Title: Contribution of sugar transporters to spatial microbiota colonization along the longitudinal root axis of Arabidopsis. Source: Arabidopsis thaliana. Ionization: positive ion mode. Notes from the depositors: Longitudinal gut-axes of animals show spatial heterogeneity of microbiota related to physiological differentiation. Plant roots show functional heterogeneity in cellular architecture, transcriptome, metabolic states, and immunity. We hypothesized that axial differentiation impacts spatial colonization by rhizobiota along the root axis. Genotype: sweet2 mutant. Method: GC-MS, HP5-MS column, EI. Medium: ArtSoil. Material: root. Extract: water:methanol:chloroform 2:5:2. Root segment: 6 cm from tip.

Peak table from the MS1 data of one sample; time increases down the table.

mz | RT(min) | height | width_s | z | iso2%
99.1 | 21.11 | 2.9e3 | 2 | - | -
123.1 | 21.11 | 2.6e3 | 2 | - | -
157.0 | 21.11 | 2.6e3 | 2 | - | -
215.1 | 21.11 | 2.2e3 | 2 | - | -
325.2 | 21.11 | 2.1e3 | 2 | - | -
169.1 | 21.11 | 2.0e3 | 2 | - | -
137.0 | 21.11 | 1.9e3 | 3 | - | -
171.0 | 21.11 | 1.8e3 | 1 | - | -
170.0 | 21.11 | 1.8e3 | 2 | - | -
130.0 | 21.11 | 1.8e3 | 2 | - | -
231.1 | 21.11 | 1.7e3 | 2 | - | -
138.0 | 21.11 | 1.6e3 | 2 | - | -
110.0 | 21.11 | 1.4e3 | 2 | - | -
146.0 | 21.11 | 1.3e3 | 1 | - | -
111.1 | 21.12 | 7.4e3 | 2 | - | -
213.1 | 21.12 | 5.8e3 | 1 | 1 | -
357.3 | 21.12 | 5.8e3 | 1 | 1 | -
132.0 | 21.12 | 4.2e3 | 2 | - | -
84.0 | 21.12 | 3.3e3 | 2 | - | -
113.0 | 21.12 | 3.2e3 | 2 | - | -
109.1 | 21.12 | 3.0e3 | 2 | - | -
246.2 | 21.12 | 2.8e3 | 1 | - | -
173.1 | 21.12 | 2.2e3 | 2 | - | -
172.0 | 21.12 | 2.1e3 | 2 | - | -
229.1 | 21.12 | 2.1e3 | 2 | - | -
154.0 | 21.12 | 2.1e3 | 2 | - | -
497.4 | 21.12 | 1.9e3 | 2 | 1 | -
288.1 | 21.12 | 1.6e3 | 1 | 1 | -
228.1 | 21.12 | 1.5e3 | 2 | - | -
395.3 | 21.12 | 1.3e3 | 1 | - | -
116.0 | 21.12 | 2.0e3 | 2 | - | -
343.0 | 21.19 | 2.3e3 | 5 | - | -
116.0 | 21.19 | 1.7e3 | 3 | - | -
97.0 | 21.19 | 9.9e3 | 3 | - | -
145.0 | 21.19 | 6.8e3 | 2 | - | -
85.1 | 21.19 | 6.7e3 | 3 | - | -
70.1 | 21.19 | 5.7e3 | 2 | - | -
246.1 | 21.19 | 4.6e3 | 2 | - | -
139.1 | 21.19 | 4.4e3 | 3 | - | -
172.0 | 21.19 | 3.9e3 | 2 | - | -
228.1 | 21.19 | 3.5e3 | 2 | - | -
173.0 | 21.19 | 3.4e3 | 3 | - | -
123.1 | 21.19 | 3.2e3 | 3 | - | -
266.1 | 21.19 | 3.0e3 | 3 | - | -
154.1 | 21.19 | 2.4e3 | 3 | - | -
130.0 | 21.19 | 2.2e3 | 3 | - | -
126.0 | 21.19 | 2.0e3 | 15 | - | -
140.1 | 21.19 | 1.6e3 | 3 | - | -
168.1 | 21.19 | 1.3e3 | 3 | - | -
111.1 | 21.19 | 1.1e4 | 3 | - | -
117.0 | 21.19 | 1.0e4 | 3 | 1 | -
129.0 | 21.19 | 9.6e3 | 3 | - | -
357.3 | 21.19 | 8.3e3 | 3 | 1 | 17
213.1 | 21.19 | 7.2e3 | 2 | 1 | -
159.0 | 21.19 | 6.7e3 | 2 | 1 | -
247.1 | 21.19 | 6.2e3 | 2 | 1 | -
95.1 | 21.19 | 6.0e3 | 3 | - | -
98.0 | 21.19 | 6.0e3 | 3 | - | -
143.0 | 21.19 | 5.7e3 | 2 | - | -
156.0 | 21.19 | 4.5e3 | 3 | - | -
84.1 | 21.19 | 4.4e3 | 3 | - | -
229.1 | 21.19 | 4.2e3 | 3 | 1 | -
113.0 | 21.19 | 4.2e3 | 3 | - | -
82.0 | 21.19 | 4.2e3 | 3 | - | -
109.1 | 21.19 | 4.2e3 | 3 | - | -
169.1 | 21.19 | 4.1e3 | 3 | - | -
91.0 | 21.19 | 4.0e3 | 3 | - | -
231.1 | 21.19 | 3.8e3 | 2 | 1 | -
215.1 | 21.19 | 3.1e3 | 3 | - | -
171.1 | 21.19 | 3.0e3 | 2 | - | -
170.0 | 21.19 | 2.9e3 | 2 | - | -
325.2 | 21.19 | 2.8e3 | 3 | 1 | -
137.1 | 21.19 | 2.6e3 | 3 | - | -
110.1 | 21.19 | 2.0e3 | 3 | - | -
257.1 | 21.19 | 1.7e3 | 3 | - | -
128.0 | 21.19 | 1.5e3 | 3 | - | -
155.0 | 21.19 | 1.5e3 | 5 | - | -
340.2 | 21.19 | 1.5e3 | 1 | - | -
69.1 | 21.20 | 1.1e4 | 3 | - | -
131.1 | 21.20 | 9.1e3 | 2 | - | -
71.1 | 21.20 | 8.3e3 | 3 | - | -
112.1 | 21.20 | 5.1e3 | 3 | - | -
81.1 | 21.20 | 4.8e3 | 3 | - | -
157.0 | 21.20 | 3.7e3 | 3 | - | -
67.0 | 21.20 | 3.1e3 | 4 | - | -
497.4 | 21.20 | 2.6e3 | 3 | 1 | 17
68.0 | 21.20 | 2.1e3 | 2 | - | -
138.0 | 21.20 | 2.0e3 | 2 | - | -
356.2 | 21.20 | 2.0e3 | 3 | - | -
121.0 | 21.20 | 1.7e3 | 3 | - | -
146.1 | 21.20 | 1.7e3 | 3 | - | -
114.0 | 21.20 | 1.3e3 | 3 | - | -
198.0 | 21.20 | 1.3e3 | 3 | - | -
199.0 | 21.20 | 1.3e3 | 3 | - | -
132.0 | 21.20 | 5.3e3 | 3 | - | -
125.0 | 21.20 | 2.4e3 | 4 | - | -
167.0 | 21.20 | 1.3e3 | 3 | - | -
72.0 | 21.20 | 1.9e3 | 4 | - | -
141.1 | 21.20 | 1.5e3 | 5 | - | -
83.1 | 21.21 | 9.1e3 | 3 | - | -
268.2 | 21.21 | 5.5e3 | 3 | - | -
99.1 | 21.21 | 3.9e3 | 3 | - | -
185.1 | 21.21 | 8.9e3 | 2 | 1 | 14
324.2 | 21.21 | 3.4e3 | 1 | - | -
414.3 | 21.21 | 2.0e3 | 2 | - | -
158.0 | 21.21 | 1.5e3 | 4 | - | -
151.0 | 21.21 | 1.3e3 | 4 | - | -
395.4 | 21.22 | 2.7e3 | 2 | 1 | -
186.0 | 21.22 | 1.4e3 | 2 | - | -
232.0 | 21.28 | 2.1e3 | 5 | - | -
233.0 | 21.39 | 1.8e3 | 2 | - | -
271.0 | 21.39 | 1.5e3 | 2 | - | -
239.1 | 21.40 | 1.1e4 | 2 | 1 | 6
179.0 | 21.40 | 4.3e3 | 2 | - | -
218.1 | 21.40 | 3.7e3 | 2 | - | -
159.0 | 21.40 | 2.1e3 | 2 | - | -
361.1 | 21.40 | 1.9e3 | 3 | - | -
157.0 | 21.40 | 1.7e3 | 4 | - | -
173.0 | 21.40 | 1.3e3 | 2 | - | -
129.0 | 21.40 | 4.4e3 | 2 | - | -
137.0 | 21.40 | 2.3e3 | 3 | - | -
219.0 | 21.40 | 1.9e3 | 3 | - | -
319.1 | 21.40 | 1.6e3 | 2 | 1 | 18
305.1 | 21.40 | 1.4e3 | 2 | - | -
257.1 | 21.42 | 2.3e3 | 2 | - | -
132.0 | 21.46 | 2.2e3 | 3 | - | -
270.0 | 21.46 | 1.4e3 | 3 | - | -
462.9 | 21.46 | 1.4e3 | 2 | 1 | 24
339.0 | 21.46 | 5.9e3 | 2 | - | -
145.0 | 21.46 | 5.5e3 | 2 | - | -
403.0 | 21.46 | 4.0e3 | 2 | 1 | -
489.1 | 21.46 | 3.9e3 | 2 | 1 | -
280.0 | 21.46 | 3.8e3 | 2 | - | -
206.1 | 21.46 | 3.6e3 | 3 | - | -
413.0 | 21.46 | 3.1e3 | 2 | 1 | -
250.9 | 21.46 | 3.0e3 | 3 | - | -
340.0 | 21.46 | 2.3e3 | 2 | - | -
487.1 | 21.46 | 2.1e3 | 2 | 1 | -
299.0 | 21.46 | 1.7e3 | 2 | 1 | -
322.9 | 21.46 | 1.6e3 | 2 | 1 | -
202.9 | 21.46 | 1.6e3 | 2 | - | -
443.1 | 21.46 | 1.5e3 | 2 | - | -
491.0 | 21.46 | 1.4e3 | 2 | 1 | 18
477.0 | 21.46 | 1.4e3 | 2 | 1 | -
225.0 | 21.46 | 1.3e3 | 3 | 1 | 23
265.0 | 21.47 | 9.3e3 | 2 | 1 | -
325.0 | 21.47 | 8.2e3 | 2 | 1 | -
279.0 | 21.47 | 7.6e3 | 2 | - | -
205.0 | 21.47 | 7.3e3 | 2 | - | -
399.0 | 21.47 | 5.8e3 | 2 | 1 | -
475.0 | 21.47 | 4.0e3 | 2 | 1 | -
461.0 | 21.47 | 3.7e3 | 2 | - | -
353.0 | 21.47 | 2.9e3 | 2 | - | -
219.1 | 21.47 | 2.7e3 | 2 | - | -
458.9 | 21.47 | 2.6e3 | 2 | 1 | -
384.9 | 21.47 | 2.0e3 | 2 | 1 | -
285.0 | 21.47 | 1.9e3 | 2 | 1 | 10
473.0 | 21.47 | 1.7e3 | 2 | 1 | -
579.2 | 21.47 | 1.6e3 | 2 | 1 | -
577.2 | 21.47 | 3.4e3 | 2 | 1 | -
535.0 | 21.47 | 2.6e3 | 1 | 1 | -
462.0 | 21.47 | 2.0e3 | 2 | - | -
235.0 | 21.47 | 1.6e3 | 2 | - | -
156.1 | 21.55 | 1.5e3 | 2 | - | -
143.0 | 21.60 | 1.5e3 | 4 | - | -
239.0 | 21.61 | 3.7e3 | 2 | 1 | 18
189.0 | 21.61 | 3.0e3 | 3 | - | -
297.1 | 21.61 | 2.4e3 | 2 | 1 | -
361.1 | 21.61 | 2.1e3 | 3 | 1 | 25
257.0 | 21.61 | 1.7e3 | 2 | - | -
203.0 | 21.61 | 1.6e3 | 2 | - | -
137.0 | 21.61 | 3.5e3 | 2 | - | -
159.0 | 21.61 | 1.8e3 | 2 | 1 | -
243.0 | 21.61 | 1.5e3 | 3 | - | -
130.0 | 21.61 | 1.5e3 | 4 | - | -
259.1 | 21.61 | 4.5e3 | 2 | 1 | 12
357.1 | 21.61 | 3.3e3 | 2 | 1 | 13
156.9 | 21.61 | 1.9e3 | 4 | - | -
107.0 | 21.61 | 1.8e3 | 3 | - | -
271.0 | 21.61 | 1.5e3 | 4 | 1 | -
135.0 | 21.62 | 1.1e4 | 2 | 1 | -
313.0 | 21.62 | 1.7e3 | 2 | - | -
541.2 | 21.62 | 1.7e3 | 2 | - | -
155.0 | 21.62 | 1.5e3 | 5 | - | -
129.0 | 21.62 | 7.3e3 | 3 | - | -
218.1 | 21.62 | 6.1e3 | 3 | - | -
219.1 | 21.62 | 2.8e3 | 3 | - | -
216.1 | 21.62 | 2.6e3 | 2 | - | -
293.1 | 21.62 | 1.8e3 | 1 | 1 | -
169.0 | 21.62 | 1.7e3 | 4 | - | -
306.1 | 21.62 | 1.4e3 | 2 | - | -
319.1 | 21.62 | 2.5e3 | 3 | 1 | 19
433.2 | 21.62 | 2.2e3 | 2 | 1 | -
230.1 | 21.62 | 1.8e3 | 2 | - | -
231.0 | 21.62 | 1.6e3 | 3 | - | -
233.0 | 21.62 | 1.5e3 | 3 | - | -
391.0 | 21.62 | 1.4e3 | 2 | 1 | -
318.1 | 21.62 | 3.5e3 | 2 | - | -
305.1 | 21.62 | 2.8e3 | 2 | - | -
289.1 | 21.62 | 2.5e3 | 2 | 1 | -
